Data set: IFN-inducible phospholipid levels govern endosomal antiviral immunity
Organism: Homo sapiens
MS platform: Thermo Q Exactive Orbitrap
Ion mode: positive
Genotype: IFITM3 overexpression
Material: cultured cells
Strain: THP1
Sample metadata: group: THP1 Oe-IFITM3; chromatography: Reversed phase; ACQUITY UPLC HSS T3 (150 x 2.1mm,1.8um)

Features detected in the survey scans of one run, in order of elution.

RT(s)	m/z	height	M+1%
514	183.1941	9.5e3	-
514	405.2997	1.2e4	-
514	748.5489	1.1e4	-
514	192.9445	1.1e4	-
514	612.9842	1.1e4	-
516	141.1330	2.6e4	-
516	888.5590	2.5e4	-
516	825.5831	1.1e4	-
516	265.2163	8.8e3	-
517	549.4875	4.1e4	31
517	132.1332	2.9e4	-
518	401.3413	4.1e4	28
518	508.4574	2.7e4	-
518	141.1335	2.7e4	-
518	738.5293	2.0e4	-
518	843.5381	1.9e4	-
518	241.2162	1.8e4	-
518	281.2951	1.2e4	-
518	260.0064	9.0e3	-
519	876.5592	2.1e5	52
519	599.5033	1.4e5	44
519	881.5147	1.0e5	56
519	859.5324	7.7e4	52
519	903.4967	4.5e4	66
519	427.3782	1.3e4	-
520	852.5596	1.5e5	46
520	575.5033	1.5e5	48
520	857.5146	9.1e4	52
520	835.5324	6.1e4	47
520	879.4966	3.2e4	49
520	451.3394	1.9e4	-
520	780.5516	1.5e4	-
520	141.0913	1.2e4	-
520	720.5522	1.0e4	-
521	776.5795	1.2e5	52
521	200.0958	6.5e4	-
521	798.5635	5.7e4	49
521	435.3445	1.5e4	-
521	199.9491	9.1e3	-
521	367.3183	8.9e4	-
521	262.9817	3.1e4	-
521	169.1775	1.4e4	-
521	730.5378	1.2e4	-
521	260.0808	1.2e4	-
521	384.3342	1.2e4	-
521	180.0452	9.0e3	-
523	235.2282	2.8e4	-
523	240.9754	2.3e4	-
523	159.0079	9.7e3	-
523	280.9543	1.8e4	-
523	158.0121	1.7e4	-
523	155.2081	1.2e4	-
523	141.1854	1.0e4	-
523	236.0425	9.9e3	-
523	203.0625	9.5e3	-
525	764.5446	4.1e4	56
525	734.4966	3.3e4	41
525	281.9520	2.6e4	-
525	769.4979	2.6e4	-
525	464.4312	2.2e4	-
525	784.5138	1.6e4	-
525	783.5720	1.4e4	-
525	225.0585	1.3e4	-
525	772.5475	2.2e4	-
525	747.5155	1.4e4	-
525	302.9047	1.2e4	-
526	312.3260	7.9e4	21
526	928.5903	4.0e4	64
526	197.1938	1.0e4	-
526	183.1765	9.9e3	-
527	878.5749	3.0e5	47
527	601.5187	2.4e5	47
527	883.5302	1.5e5	48
527	861.5482	9.3e4	51
527	905.5132	4.7e4	44
527	720.4944	3.0e4	-
527	1181.7516	2.6e4	-
527	651.5342	2.5e4	-
527	249.2483	2.3e4	-
527	738.5058	2.3e4	-
527	933.5458	2.1e4	-
527	782.4963	1.7e4	-
528	339.2892	8.6e4	26
528	792.5732	5.5e4	54
528	132.1424	3.3e4	-
528	797.5283	3.0e4	58
528	563.5030	2.1e4	-
528	869.5534	1.8e4	-
528	169.1772	1.3e4	-
528	825.5829	1.3e4	-
528	266.2435	1.2e4	-
528	748.5220	1.1e4	-
528	200.2009	8.9e3	-
528	321.3150	2.0e5	27
528	929.5117	2.0e5	50
528	396.3947	1.3e5	21
528	136.7097	7.9e4	-
528	923.4991	7.3e4	55
528	376.2973	6.9e4	25
528	868.6073	6.0e4	52
528	697.6575	5.1e4	-
528	942.4673	5.1e4	81
528	436.3094	3.5e4	-
528	873.5557	3.4e4	47
528	1014.4893	3.3e4	59
528	455.2797	3.2e4	-
528	941.4673	2.8e4	-
528	398.3739	2.8e4	-
528	240.2323	2.3e4	-
528	945.4859	2.2e4	-
528	454.2822	2.1e4	-
528	226.2166	2.1e4	-
528	775.5446	2.1e4	-
528	385.2733	1.9e4	-
528	282.2786	1.8e4	-
528	628.9583	1.5e4	-
528	254.2475	1.5e4	-
528	849.5484	1.5e4	-
528	141.1024	1.1e4	-
528	424.3631	1.0e4	-
528	756.5524	9.7e3	-
528	418.9887	9.5e3	-
530	760.5132	6.3e4	49
530	800.5789	4.5e4	45
530	866.5743	4.0e4	-
530	730.5370	3.1e4	-
530	506.4204	2.9e4	-
530	708.5531	2.4e4	-
530	719.5710	2.2e4	-
530	676.4909	1.5e4	-
530	169.1640	1.3e4	-
530	243.1189	9.2e3	-
530	419.3153	2.5e5	31
530	790.5589	8.3e4	48
530	890.5741	8.1e4	46
530	441.2973	5.1e4	32
530	613.5185	4.7e4	-
530	895.5297	3.8e4	54
530	141.1329	3.3e4	-
530	795.5121	2.6e4	-
530	180.9785	1.6e4	-
530	365.1054	1.6e4	-
530	253.2162	1.3e4	-
530	183.0100	1.2e4	-
530	266.1728	1.0e4	-
530	129.1104	1.0e4	-
532	589.5187	3.1e4	53
532	239.2247	2.3e4	-
532	871.5294	2.3e4	-
532	845.5532	6.8e4	57
532	916.5903	2.7e4	-
532	158.0118	1.8e4	-
533	851.5764	3.0e4	-
533	127.1182	1.5e4	-
533	263.0913	1.3e4	-
533	184.0568	1.2e4	-
533	126.0916	1.0e4	-
534	871.5689	1.3e5	44
534	611.5396	7.8e4	-
534	369.3362	6.9e4	-
534	893.5507	6.4e4	53
534	846.6208	5.6e4	45
534	477.3687	5.2e4	-
534	740.5209	5.0e4	55
534	802.5946	3.6e4	39
534	363.2891	3.3e4	-
534	201.9756	2.5e4	-
534	870.6215	2.2e4	-
534	696.4959	2.1e4	-
534	820.6057	1.6e4	-
534	746.5080	1.5e4	-
534	337.2736	1.4e4	-
535	219.0903	1.5e5	10
535	219.1268	4.3e4	-
535	159.0328	3.9e4	-
535	200.0344	3.1e4	-
535	808.5103	3.0e4	48
535	175.0642	2.2e4	-
535	202.9737	1.7e4	-
535	239.9775	1.3e4	-
535	143.9810	1.0e4	-
536	837.5481	2.9e5	49
536	881.5122	1.1e5	43
536	241.0358	3.2e4	-
536	832.5090	2.3e4	60
536	783.5715	1.6e4	-
536	203.0339	1.6e4	-
536	185.0822	1.4e4	-
536	876.5031	1.3e4	-
536	204.9540	1.1e4	-
537	752.5213	6.6e4	43
537	203.0877	4.3e4	-
537	127.1264	3.1e4	-
537	169.1639	1.6e4	-
537	434.9627	1.6e4	-
537	267.1952	1.3e4	-
537	197.1938	1.3e4	-
537	134.1448	1.2e4	-
537	928.5904	1.4e5	56
537	651.5342	7.1e4	-
537	933.5409	7.0e4	52
537	155.1486	3.8e4	-
537	551.5028	2.5e4	-
537	177.0799	2.2e4	-
537	286.9307	2.1e4	-
537	249.2430	2.1e4	-
537	687.5429	1.8e4	-
537	292.8758	1.7e4	-
537	244.9540	1.5e4	-
537	177.0434	1.2e4	-
539	786.5283	1.3e5	52
539	728.5219	1.0e5	-
539	235.2330	3.6e4	-
539	822.5628	2.1e4	-
539	897.5457	1.8e4	-
539	744.5890	1.5e4	-
539	155.2080	1.2e4	-
539	793.4957	1.6e5	44
539	907.5285	1.1e5	45
539	449.3599	6.7e4	-
539	427.3780	5.8e4	-
539	787.4838	5.2e4	-
539	901.5151	4.2e4	-
539	920.4830	3.0e4	-
539	469.4246	1.9e4	-
539	718.5363	1.8e4	-
539	606.5433	1.7e4	-
539	286.2374	1.2e4	-
540	488.3943	3.7e4	-
540	847.5680	2.5e4	80
540	708.5531	1.9e4	-
540	216.0530	1.4e4	-
540	172.1526	1.4e4	-
540	361.3784	1.4e4	-
540	241.1225	1.3e4	-
540	278.1274	1.2e4	-
541	807.5862	1.0e5	59
541	784.5835	6.0e4	52
541	1016.5041	2.6e4	-
541	369.4284	1.8e4	-
541	226.1802	1.2e4	-
542	931.5281	2.4e5	51
542	925.5145	1.7e5	47
542	944.4824	1.2e5	61
542	722.5085	1.2e5	43
542	341.3047	8.1e4	26
542	1267.8336	7.0e4	66
542	943.4824	6.5e4	-
542	702.5064	4.5e4	38
542	826.5945	4.0e4	-
542	1226.8067	4.0e4	-
542	988.6840	3.4e4	85
542	810.5997	3.1e4	-
542	645.5448	2.9e4	-
542	788.6157	2.7e4	-
542	127.1272	2.5e4	-
542	852.6115	2.3e4	-
542	828.6087	2.2e4	-
542	759.5713	2.2e4	-
542	774.6347	1.9e4	-
542	169.1774	1.6e4	-
542	145.1335	1.5e4	-
542	583.3235	1.5e4	-
542	343.2950	1.4e4	-
542	216.1789	1.4e4	-
542	155.1003	1.3e4	-
542	185.1729	1.2e4	-
542	326.3779	1.1e4	-
542	778.5368	1.1e5	48
542	690.5062	3.4e4	-
542	141.1339	2.5e4	-
542	776.5794	2.0e4	-
542	828.5540	1.9e4	-
542	720.5522	1.7e4	-
542	919.4821	1.5e4	-
544	935.5608	2.2e5	56
544	913.5796	1.8e5	52
544	697.5248	7.1e4	38
544	700.4883	5.8e4	49
544	957.5423	5.3e4	57
544	279.2316	1.4e4	-
544	770.5652	1.3e4	-
544	792.5748	1.1e5	38
544	797.5274	4.3e4	46
544	951.5294	2.3e4	-
544	255.2319	2.0e4	-
544	775.5502	1.9e4	-
544	520.4360	1.9e4	-
544	706.5389	1.6e4	-
544	184.1827	1.3e4	-
545	433.3310	1.3e5	31
545	615.5344	7.9e4	43
545	875.5613	3.6e4	-
545	785.5128	3.4e4	-
545	776.5180	2.7e4	-
545	455.3129	2.4e4	-
545	155.2083	1.4e4	-
545	414.3211	1.1e4	-
546	836.5426	1.8e5	-
546	892.5897	8.9e4	51
546	786.6001	5.3e4	-
546	897.5443	4.6e4	-
546	858.5246	3.8e4	-
546	491.3844	2.7e4	-
546	806.4929	2.5e4	-
546	141.1855	1.2e4	-
547	868.5901	5.8e4	51
547	822.6213	5.2e4	46
547	873.5448	3.0e4	-
547	851.5631	3.0e4	-
547	827.5752	3.0e4	-
547	736.4905	2.6e4	-
548	723.5403	1.0e5	43
548	1244.7838	8.9e4	63
548	784.5095	8.8e4	-
548	369.3362	5.9e4	-
548	736.5267	5.6e4	42
548	1024.6758	3.5e4	-
548	132.1433	3.3e4	-
548	805.5946	2.5e4	-
548	918.6058	2.4e4	-
548	826.5335	1.8e4	-
548	641.5503	1.4e4	-
548	202.9940	1.3e4	-
549	804.5527	1.3e5	57
549	927.5299	8.7e4	51
549	823.5688	4.7e4	72
549	199.0754	1.4e4	-
549	644.5099	1.3e4	-
549	132.1450	1.1e4	-
549	933.5431	1.9e5	44
549	591.5343	1.3e5	39
549	946.4984	5.4e4	83
549	479.3706	4.3e4	-
549	712.5268	4.3e4	43
549	945.4990	3.5e4	-
549	563.5392	3.1e4	-
549	1018.5214	2.2e4	-
549	897.5816	2.2e4	-
549	257.2110	2.0e4	-
549	949.5184	1.7e4	-
551	716.5224	4.4e4	47
551	463.3760	4.3e4	-
551	439.3780	3.2e4	-
551	791.5530	2.6e4	-
551	789.6176	1.7e4	-
551	796.5472	1.5e4	-
551	302.9045	1.0e4	-
551	726.5042	9.6e4	42
551	894.6055	5.5e4	60
551	441.3937	3.5e4	-
551	899.5604	2.7e4	-
551	835.5280	1.9e4	-
552	617.5500	4.8e4	-
552	219.0653	4.4e4	-
552	877.5776	2.0e4	-
553	810.5253	2.3e5	47
553	860.5401	1.1e5	54
553	832.5076	5.5e4	51
553	748.5257	4.9e4	49
553	677.5586	3.7e4	-
553	882.5222	2.8e4	63
553	845.4624	2.0e4	-
553	826.4943	1.9e4	-
553	844.4619	1.4e4	-
554	754.5375	2.3e5	46
554	873.5844	1.4e5	57
554	613.5553	9.0e4	46
554	895.5663	6.1e4	-
554	708.5545	3.7e4	44
554	141.1326	3.0e4	-
555	899.5998	1.3e5	56
555	639.5705	8.3e4	49
555	218.0699	7.0e4	-
555	921.5822	6.7e4	-
555	792.5517	6.3e4	-
555	784.5478	3.8e4	46
555	849.5833	3.2e4	65
555	618.5531	2.6e4	-
555	589.5551	2.5e4	-
555	155.9954	1.8e4	-
555	234.9172	1.2e4	-
556	932.6214	2.5e5	56
556	655.5654	1.5e5	57
556	752.5198	1.4e5	46
556	937.5778	8.7e4	54
556	840.5654	7.6e4	-
556	915.5952	7.2e4	-
556	736.5841	5.3e4	-
556	340.3935	4.8e4	-
556	729.5256	4.5e4	-
556	828.6100	2.6e4	-
556	674.5116	1.4e4	-
556	132.0842	1.3e4	-
556	711.5404	1.3e5	37
556	830.5699	8.0e4	60
556	788.5878	6.9e4	-
556	341.3048	4.9e4	-
556	746.6039	3.8e4	55
556	772.5490	2.3e4	-
